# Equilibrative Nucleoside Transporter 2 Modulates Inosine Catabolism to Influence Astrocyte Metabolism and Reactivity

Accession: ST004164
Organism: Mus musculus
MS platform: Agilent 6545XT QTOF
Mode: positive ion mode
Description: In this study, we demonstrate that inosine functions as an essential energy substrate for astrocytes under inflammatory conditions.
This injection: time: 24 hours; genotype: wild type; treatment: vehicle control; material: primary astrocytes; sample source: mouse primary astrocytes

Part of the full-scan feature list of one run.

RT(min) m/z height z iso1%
2.50 170.037 1.0e5 1 6
2.50 199.016 3.1e4 1 7
2.50 157.005 1.6e4 1 7
2.50 135.068 6.7e3 1 12
2.50 181.005 4.3e3 - -
2.50 260.006 3.6e3 1 9
2.50 153.010 3.5e3 1 8
2.50 134.060 2.9e3 - -
2.50 183.002 1.5e3 - -
2.51 200.095 9.1e3 - -
2.51 139.123 3.3e3 - -
2.51 158.118 2.4e3 1 14
2.52 215.223 3.9e4 - -
2.52 342.123 1.0e4 1 11
2.52 203.223 9.1e3 - -
2.53 227.223 3.0e4 1 11
2.53 204.044 1.2e4 1 8
2.53 146.165 7.8e3 1 8
2.53 89.108 7.3e3 - -
2.53 101.017 6.5e3 - -
2.53 141.138 5.5e3 1 10
2.53 115.123 2.5e3 - -
2.53 97.065 1.6e3 - -
2.53 158.165 1.6e4 1 10
2.53 85.028 4.5e3 1 7
2.53 93.011 3.0e3 - -
2.53 56.049 1.9e3 - -
2.54 218.139 4.6e4 1 7
2.54 86.060 4.0e3 - -
2.54 198.087 3.4e3 1 12
2.54 138.066 2.6e3 - -
2.54 133.032 2.1e3 - -
2.55 171.077 3.2e3 - -
2.55 300.100 2.1e3 - -
2.55 104.053 1.6e3 - -
2.56 336.068 2.6e4 1 9
2.56 330.060 1.9e4 1 9
2.56 203.049 4.5e3 - -
2.56 221.059 3.0e3 - -
2.56 305.025 1.9e3 - -
2.56 374.023 1.7e3 - -
2.57 358.049 7.9e3 1 12
2.57 59.060 2.2e3 - -
2.58 121.040 2.2e3 - -
2.58 139.051 1.2e4 1 6
2.59 239.106 3.4e4 1 6
2.59 141.065 4.8e3 - -
2.59 261.088 3.8e3 - -
2.60 219.043 2.2e3 - -
2.60 144.102 1.6e3 - -
2.60 130.050 1.6e3 - -
2.60 102.055 1.6e3 - -
2.64 111.091 4.7e3 - -
2.64 342.195 1.5e3 - -
2.65 186.087 3.8e3 - -
2.65 201.101 1.8e3 - -
2.65 120.091 1.6e3 - -
2.67 204.116 1.8e4 1 8
2.67 187.090 5.6e3 1 8
2.67 156.048 3.9e3 - -
2.67 173.074 3.8e3 - -
2.67 170.129 3.2e3 1 9
2.67 89.042 2.3e3 - -
2.68 118.087 5.5e5 1 4
2.68 83.060 2.4e3 - -
2.68 260.069 3.8e3 1 14
2.68 99.081 3.2e3 - -
2.69 130.159 1.8e3 - -
2.72 273.175 1.7e4 1 11
2.72 90.091 1.1e4 1 5
2.74 136.075 4.3e3 1 10
2.74 148.004 3.9e3 - -
2.75 224.128 4.5e3 - -
2.75 129.102 2.9e3 - -
2.75 165.054 2.8e3 1 18
2.75 182.081 2.2e3 1 14
2.76 74.096 1.3e4 - -
2.76 130.050 3.6e3 - -
2.76 211.069 2.1e3 - -
2.78 103.086 2.0e3 - -
2.78 125.107 1.8e3 - -
2.79 276.138 2.3e3 1 12
2.80 72.081 7.0e3 1 11
2.80 99.092 1.9e3 - -
2.81 262.164 7.5e3 1 12
2.81 138.055 5.1e3 - -
2.81 185.960 1.4e3 - -
2.82 215.223 1.7e4 1 9
2.82 169.985 6.0e3 - -
2.82 129.139 5.8e3 - -
2.82 229.155 2.7e3 1 13
2.83 146.165 5.1e3 1 11
2.83 170.129 4.6e3 - -
2.83 203.223 3.6e3 1 11
2.83 241.154 1.5e3 - -
2.83 204.123 1.7e4 1 8
2.83 85.028 3.0e3 - -
2.83 59.060 2.6e3 - -
2.86 60.081 6.9e3 - -
2.87 104.108 7.8e6 1 6
2.87 88.076 4.0e3 - -
2.89 148.114 1.6e4 1 5
2.89 147.118 3.3e3 - -
2.92 134.118 4.7e5 1 4
2.92 90.091 1.3e4 1 5
2.92 178.125 2.8e3 - -
2.92 165.054 1.5e3 - -
2.92 124.025 1.4e3 - -
2.93 136.075 1.9e3 - -
2.95 204.123 3.3e4 1 6
2.95 85.028 3.9e3 - -
2.95 200.095 1.7e3 - -
2.96 118.086 5.8e3 1 7
2.97 72.081 1.2e4 1 9
2.99 120.102 1.8e3 - -
3.01 239.106 2.8e3 - -
3.05 126.022 9.1e4 1 2
3.05 148.004 7.5e3 - -
3.05 251.037 5.5e3 - -
3.05 773.075 3.9e3 1 14
3.05 523.047 3.5e3 1 13
3.05 398.032 1.7e3 - -
3.05 501.065 1.6e3 - -
3.06 108.012 2.8e3 - -
3.07 114.092 1.9e3 - -
3.07 59.060 1.7e3 - -
3.08 200.175 9.4e3 1 13
3.08 157.134 5.6e3 1 8
3.08 143.118 2.3e3 - -
3.09 92.050 2.2e3 - -
3.09 260.069 2.0e3 - -
3.11 137.071 1.5e5 1 6
3.11 164.128 6.8e3 1 10
3.12 94.065 4.9e3 - -
3.12 138.091 4.0e3 - -
3.12 224.128 5.2e3 1 11
3.12 70.066 3.7e3 - -
3.12 111.091 3.4e3 - -
3.13 98.975 7.0e3 - -
3.13 58.065 2.5e3 - -
3.14 116.071 6.1e4 1 4
3.16 227.223 3.9e4 1 9
3.16 98.097 8.3e3 - -
3.17 139.123 3.4e3 1 14
3.17 128.953 3.1e3 - -
3.17 198.197 1.8e3 - -
3.17 125.107 1.6e3 - -
3.18 158.165 2.7e4 1 8
3.19 130.050 4.5e3 - -
3.19 84.045 2.2e3 - -
3.19 83.060 1.8e3 - -
3.20 290.128 7.0e3 1 10
3.20 176.092 3.8e3 1 8
3.20 97.076 1.8e3 - -
3.20 86.060 1.5e3 - -
3.21 115.123 3.4e3 - -
3.21 99.081 2.5e3 - -
3.22 89.108 1.2e4 - -
3.22 144.927 1.9e3 - -
3.22 110.096 1.6e3 - -
3.22 81.045 1.6e3 - -
3.23 215.223 1.0e5 1 7
3.23 84.081 5.9e4 1 4
3.23 129.139 3.4e4 1 6
3.23 146.165 3.1e4 1 6
3.23 112.112 1.1e4 - -
3.23 127.123 9.4e3 1 10
3.23 141.138 8.9e3 1 10
3.23 257.197 3.4e3 1 13
3.24 203.223 2.5e4 1 8
3.24 160.901 4.6e3 - -
3.26 314.786 4.7e3 - -
3.26 370.753 3.2e3 - -
3.26 452.698 1.9e3 - -
3.27 412.764 2.0e3 - -
3.27 176.876 1.3e5 1 0
3.27 94.930 2.0e4 - -
3.27 526.772 1.9e3 - -
3.27 330.818 1.7e3 - -
3.27 510.740 1.7e3 - -
3.27 608.717 1.7e3 - -
3.27 428.794 1.5e3 - -
3.28 372.829 5.5e3 - -
3.28 470.806 4.2e3 - -
3.28 290.883 3.7e3 - -
3.28 96.928 2.4e3 - -
3.28 374.826 1.7e3 - -
3.28 192.907 1.7e3 - -
3.28 706.693 1.4e3 1 57
3.29 666.759 7.4e3 1 11
3.29 568.782 7.1e3 1 9
3.29 486.837 1.8e3 - -
3.29 472.804 1.7e3 - -
3.29 804.670 1.5e3 1 43
3.30 764.736 6.1e3 1 17
3.31 136.940 1.5e5 1 1
3.31 960.689 3.6e3 1 32
3.31 862.712 3.0e3 1 24
3.31 1058.665 1.5e3 - -
3.32 234.917 1.0e5 1 2
3.32 1060.662 1.8e3 1 27
3.32 1158.640 1.8e3 1 27
3.32 336.890 1.8e3 - -
3.33 332.895 1.3e5 1 3
3.33 430.871 1.1e4 1 7
3.34 724.801 1.0e4 1 11
3.34 822.777 7.4e3 1 13
3.35 626.825 6.0e4 1 6
3.36 528.848 5.3e4 1 6
3.36 630.820 3.2e3 1 12
3.36 432.868 2.9e3 1 10
3.36 532.844 1.9e3 - -
3.37 920.754 5.2e3 - -
3.37 922.752 3.6e3 - -
3.37 1018.730 2.4e3 1 26
3.71 806.802 1.7e3 1 18
3.72 512.873 6.4e3 1 8
3.72 610.850 5.9e3 - -
3.72 612.848 2.0e3 - -
3.72 708.826 1.9e3 - -
3.72 316.920 2.0e4 1 4
3.72 414.896 4.5e3 - -
3.72 594.876 4.2e3 - -
3.72 790.828 1.6e3 - -
3.73 218.943 1.2e4 - -
3.73 496.899 6.0e3 - -
3.73 578.902 4.7e3 - -
3.73 398.922 2.7e3 - -
3.73 220.941 1.4e3 - -
3.73 596.874 1.4e3 - -
3.74 300.946 1.6e4 - -
3.74 464.952 6.2e3 - -
3.74 546.954 5.6e3 - -
3.74 562.928 5.5e3 - -
3.74 480.925 4.7e3 - -
3.74 382.948 2.3e3 - -
3.74 808.936 2.0e3 - -
3.74 160.901 1.4e3 - -
3.75 628.957 3.0e3 - -
3.75 710.960 2.8e3 - -
3.75 792.962 2.5e3 - -
3.75 956.968 1.8e3 - -
3.75 874.965 1.5e3 - -
3.78 1007.023 3.0e3 1 20
3.79 515.007 2.0e4 1 8
3.79 679.013 1.3e4 1 11
3.79 597.010 1.2e4 1 10
3.79 761.015 8.9e3 1 16
3.79 843.018 5.2e3 1 18
3.79 925.020 4.4e3 1 16
3.79 940.994 2.5e3 1 27
3.80 268.999 9.0e4 1 3
3.80 104.993 2.9e4 1 2
3.80 186.995 2.0e4 1 4
3.80 433.004 1.7e4 1 8
3.80 530.980 9.7e3 1 10
3.80 694.986 6.3e3 1 14
3.80 612.983 5.8e3 1 11
3.80 776.988 4.6e3 1 19
3.80 351.000 2.9e3 - -
3.80 538.967 2.4e3 - -
3.80 858.991 2.4e3 1 21
3.80 784.975 1.9e3 - -
3.80 702.973 1.9e3 - -
3.80 620.970 1.8e3 - -
3.80 800.949 1.6e3 - -
3.80 948.980 1.4e3 - -
3.81 284.972 3.6e4 1 4
3.81 448.978 9.0e3 1 10
3.81 202.969 7.8e3 1 4
3.81 292.959 4.6e3 - -
3.81 546.954 4.0e3 1 13
3.81 120.966 3.3e3 - -
3.81 366.974 2.9e3 - -
3.81 710.960 2.7e3 - -
3.81 554.941 2.4e3 - -
3.81 628.956 2.4e3 - -
3.81 636.944 2.0e3 - -
3.81 456.965 2.0e3 - -
3.81 718.947 1.9e3 - -
3.81 726.934 1.5e3 - -
3.82 128.953 1.2e4 - -
3.82 300.946 9.5e3 1 6
3.82 308.933 6.7e3 1 5
3.82 464.952 4.0e3 1 9
3.82 472.939 2.1e3 - -
3.82 382.948 1.9e3 - -
3.82 562.928 1.8e3 - -
3.82 136.940 2.0e4 1 2
3.82 218.943 5.5e3 - -
3.82 316.919 3.3e3 - -
3.82 570.915 2.1e3 - -
3.82 480.925 1.7e3 - -
3.82 488.912 1.5e3 - -
3.83 324.907 4.8e3 - -
3.84 144.927 2.1e4 - -
3.84 78.956 1.7e3 - -
3.85 94.930 4.1e3 - -
3.85 348.868 1.4e3 - -
3.86 160.901 3.0e4 - -
3.87 162.899 2.7e3 - -
3.90 176.875 1.4e4 - -
3.90 178.873 2.9e3 - -
3.91 282.839 1.5e3 - -
3.91 322.831 1.5e3 - -
3.92 282.838 1.4e3 - -
3.99 146.118 1.9e4 1 6
4.00 87.044 4.5e3 - -
4.02 84.045 3.1e4 1 4
4.02 130.050 8.0e3 1 7
4.03 385.128 2.4e3 - -
4.06 160.134 9.3e3 1 9
4.12 258.111 1.7e6 1 7
4.12 296.067 3.3e5 1 5
4.12 104.107 1.7e5 1 4
4.12 280.093 8.8e4 1 5
4.12 184.073 3.5e4 1 4
4.12 86.096 2.4e4 1 5
4.12 553.168 2.0e4 1 10
4.12 125.000 1.9e4 - -
4.12 236.993 1.7e4 1 5
4.12 362.083 1.4e4 1 11
4.12 221.018 1.2e4 1 4
4.12 166.063 7.1e3 1 6
4.12 284.106 6.7e3 1 9
4.12 537.194 6.1e3 1 13
4.12 515.212 6.0e3 1 13
4.12 400.039 5.6e3 1 14
4.12 442.086 3.1e3 1 16
4.12 98.985 2.9e3 - -
4.12 523.198 1.9e3 - -
4.13 404.130 4.7e3 1 14
4.13 361.087 2.3e3 - -
4.13 386.120 1.9e3 1 19
4.13 283.110 1.5e3 - -
4.21 369.213 4.1e3 1 17
4.21 357.212 6.0e3 - -
4.26 576.064 1.8e3 1 31
4.26 538.109 8.7e3 1 19
4.29 139.123 3.9e3 1 12
4.31 203.223 6.0e3 - -
4.32 141.138 8.4e3 - -
4.41 84.081 5.8e4 1 4
4.41 129.139 2.6e4 - -
4.41 127.123 9.7e3 - -
4.41 112.112 9.2e3 - -
4.43 198.197 2.2e3 - -
4.46 98.097 8.8e3 - -
4.47 130.142 1.7e3 - -
4.48 258.181 1.4e3 - -
4.49 260.069 1.7e3 - -
4.50 423.100 8.2e4 1 10
4.50 461.055 9.4e3 1 13
4.50 445.081 3.3e3 1 15
4.51 421.085 7.0e4 1 11
4.51 459.039 9.0e3 1 12
4.51 443.066 3.0e3 1 20
4.53 84.045 1.1e5 1 3
4.53 102.055 1.4e4 1 6
4.53 56.049 2.5e3 - -
4.53 261.928 1.5e3 - -
4.54 130.050 8.3e3 1 6
4.54 148.060 3.8e3 - -
4.54 85.028 1.9e3 - -
4.54 245.954 1.8e3 - -
4.64 247.912 1.5e3 - -
4.65 231.938 2.1e3 - -
4.66 110.071 4.2e3 - -
4.68 227.114 5.1e3 1 11
4.68 156.077 4.2e3 - -
4.71 98.060 3.4e3 - -
4.71 144.065 1.8e3 - -
4.71 116.071 1.4e3 - -
4.75 160.901 4.2e3 - -
4.76 261.144 2.2e3 - -
4.99 146.165 8.5e3 - -
5.02 348.070 3.8e4 1 7
5.02 426.047 1.7e3 - -
5.02 468.094 1.4e3 - -
5.03 136.062 1.2e4 1 7
5.05 216.226 3.6e3 - -
5.07 89.108 6.8e3 - -
5.09 215.223 4.8e4 - -
5.09 158.165 1.1e4 1 10
5.09 115.123 2.6e3 - -
5.12 664.115 8.4e3 1 18
5.12 608.087 4.9e3 1 14
5.12 204.086 2.9e3 - -
5.12 646.043 2.7e3 1 17
5.15 99.081 1.5e3 - -
5.16 227.223 2.6e4 - -
5.17 215.223 4.7e4 - -
5.18 112.112 6.7e3 1 9
5.19 129.139 1.9e4 - -
5.19 146.165 8.4e3 1 9
5.19 203.223 5.4e3 1 12
5.19 160.901 3.6e3 - -
5.19 176.875 2.6e3 - -
5.21 216.226 3.4e3 - -
5.22 72.081 7.4e3 - -
